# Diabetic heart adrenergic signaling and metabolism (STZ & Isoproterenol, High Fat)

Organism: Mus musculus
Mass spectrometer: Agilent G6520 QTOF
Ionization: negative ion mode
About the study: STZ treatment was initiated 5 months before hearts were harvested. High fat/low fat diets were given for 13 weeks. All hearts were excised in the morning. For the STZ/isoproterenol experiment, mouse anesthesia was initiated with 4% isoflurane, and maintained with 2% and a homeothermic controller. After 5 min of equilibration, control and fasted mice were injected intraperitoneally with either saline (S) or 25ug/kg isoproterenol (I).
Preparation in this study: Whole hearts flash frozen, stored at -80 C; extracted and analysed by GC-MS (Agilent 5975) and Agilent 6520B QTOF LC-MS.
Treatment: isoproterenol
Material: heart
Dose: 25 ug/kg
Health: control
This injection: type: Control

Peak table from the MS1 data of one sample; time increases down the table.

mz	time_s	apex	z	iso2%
289.046	7	9.0e2	-	-
247.029	15	9.8e2	-	-
677.467	19	1.1e3	-	-
284.252	19	8.1e2	-	-
465.107	20	8.5e2	-	-
565.513	21	9.4e2	-	-
676.473	26	1.5e3	-	-
256.222	27	9.9e2	-	-
618.555	31	9.4e2	-	-
812.504	32	1.1e3	-	-
834.482	32	8.2e2	-	-
211.068	34	1.1e3	-	-
703.467	35	8.6e2	-	-
849.484	36	1.1e3	-	-
834.492	37	8.4e2	-	-
958.195	38	9.4e2	-	-
824.479	41	1.6e3	-	-
630.514	41	9.0e2	-	-
465.102	43	8.6e2	-	-
331.247	45	1.2e3	-	-
289.041	45	9.1e2	-	-
136.926	47	8.1e2	-	-
836.518	48	8.9e2	-	-
717.497	48	8.3e2	-	-
750.513	50	8.2e2	-	-
247.031	51	1.1e3	-	-
630.510	52	8.0e2	-	-
289.044	53	9.3e2	-	-
887.526	54	9.0e2	-	-
256.222	55	1.0e3	-	-
668.548	55	9.8e2	-	-
810.499	56	9.8e2	-	-
716.494	58	1.8e3	-	-
834.488	58	1.4e3	-	-
465.110	58	8.9e2	-	-
892.568	58	8.8e2	-	-
868.535	60	9.8e2	1	81
826.469	61	1.3e3	-	-
849.495	62	8.9e2	-	-
232.910	64	9.5e2	-	-
